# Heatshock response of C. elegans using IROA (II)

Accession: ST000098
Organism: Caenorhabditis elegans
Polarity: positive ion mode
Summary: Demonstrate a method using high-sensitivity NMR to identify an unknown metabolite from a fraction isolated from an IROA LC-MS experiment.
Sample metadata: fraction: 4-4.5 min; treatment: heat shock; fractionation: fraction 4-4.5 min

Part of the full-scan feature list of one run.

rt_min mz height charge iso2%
0.73 219.9842 9.5e5 - -
0.73 70.5143 8.6e5 - -
0.73 74.0875 7.9e5 - -
0.73 124.9738 7.2e5 - -
0.73 82.0223 7.1e5 - -
0.73 116.0019 6.6e5 - -
0.73 198.9399 6.1e5 - -
0.73 171.0666 5.3e5 - -
0.73 265.9032 5.3e5 - -
0.73 169.0458 5.0e5 - -
0.73 249.9256 4.8e5 - -
0.74 163.0277 5.7e6 - -
0.74 171.9917 5.3e6 1 -
0.74 232.9281 4.9e6 - -
0.74 102.0339 4.9e6 - -
0.74 92.1174 3.3e6 - -
0.74 214.9175 2.8e6 - -
0.74 91.0275 2.6e6 - -
0.74 91.1014 2.4e6 - -
0.74 75.0909 2.4e6 - -
0.74 144.9474 2.0e6 - -
0.74 152.0360 2.0e6 - -
0.74 124.0149 1.9e6 - -
0.74 82.5371 1.7e6 - -
0.74 73.0842 1.6e6 - -
0.74 100.0413 1.6e6 - -
0.74 73.0779 1.5e6 - -
0.74 255.9441 1.4e6 - -
0.74 138.9914 1.4e6 - -
0.74 232.9228 1.3e6 1 -
0.74 241.9995 1.3e6 - -
0.74 106.9632 1.1e6 - -
0.74 145.0347 1.1e6 - -
0.74 91.1141 1.1e6 - -
0.74 147.9896 1.0e6 - -
0.74 81.0144 8.6e5 - -
0.74 139.0179 8.5e5 - -
0.74 190.0022 7.3e5 - -
0.74 185.9847 7.2e5 - -
0.74 87.5256 6.6e5 - -
0.74 161.0121 6.3e5 - -
0.74 256.8946 6.1e5 - -
0.74 210.9506 5.9e5 - -
0.74 193.0557 5.4e5 - -
0.74 212.9462 5.2e5 - -
0.74 269.1490 4.9e5 - -
0.74 182.9024 4.9e5 - -
0.74 250.9331 4.8e5 - -
0.74 90.1108 2.5e6 - -
0.74 111.5494 1.1e6 - -
0.74 253.1541 9.0e5 - -
0.74 99.0336 5.9e5 - -
0.74 237.9083 5.1e5 - -
0.74 289.9270 5.0e5 - -
0.75 108.1398 9.2e5 - -
0.75 86.0965 5.7e5 - -
0.75 118.9840 4.8e5 - -
0.75 126.9982 1.4e6 - -
0.76 122.0193 1.6e6 - -
0.76 150.0142 1.3e6 - -
0.76 117.1387 7.6e5 - -
0.77 148.1162 5.1e6 1 5
0.77 130.0863 3.5e6 - -
0.77 116.0707 3.4e6 1 -
0.77 138.1140 2.1e6 - -
0.77 115.0867 1.1e6 - -
0.77 131.0897 8.3e5 - -
0.77 151.1263 8.1e5 - -
0.77 149.1069 7.3e5 - -
0.77 121.0875 6.8e5 - -
0.77 137.1107 5.3e5 - -
0.77 112.0870 5.2e5 - -
0.77 152.1297 3.9e6 - -
0.77 152.9472 2.6e6 - -
0.77 136.1065 1.9e6 - -
0.77 170.9578 1.3e6 - -
0.77 168.9194 8.0e5 - -
0.77 204.9571 6.3e5 - -
0.78 203.2231 2.9e6 1 -
0.78 220.9347 2.4e6 - -
0.78 288.9221 1.4e6 - -
0.78 155.0791 1.0e6 - -
0.78 140.0683 8.5e5 - -
0.78 304.8953 1.9e6 - -
0.78 169.0948 1.7e6 - -
0.78 236.9074 1.7e6 - -
0.78 129.0523 9.3e5 - -
0.78 138.0890 7.5e5 - -
0.78 197.0969 6.1e5 - -
0.78 177.0611 5.9e5 - -
0.78 440.8702 5.6e5 - -
0.78 356.9093 4.8e5 - -
0.79 320.8688 1.3e6 - -
0.79 372.8828 7.3e5 - -
0.79 207.0507 7.1e5 1 -
0.79 388.8563 6.2e5 - -
0.80 156.0422 1.5e6 - -
0.80 294.9390 1.3e6 - -
0.80 514.8756 7.6e5 - -
0.80 430.9140 6.2e5 - -
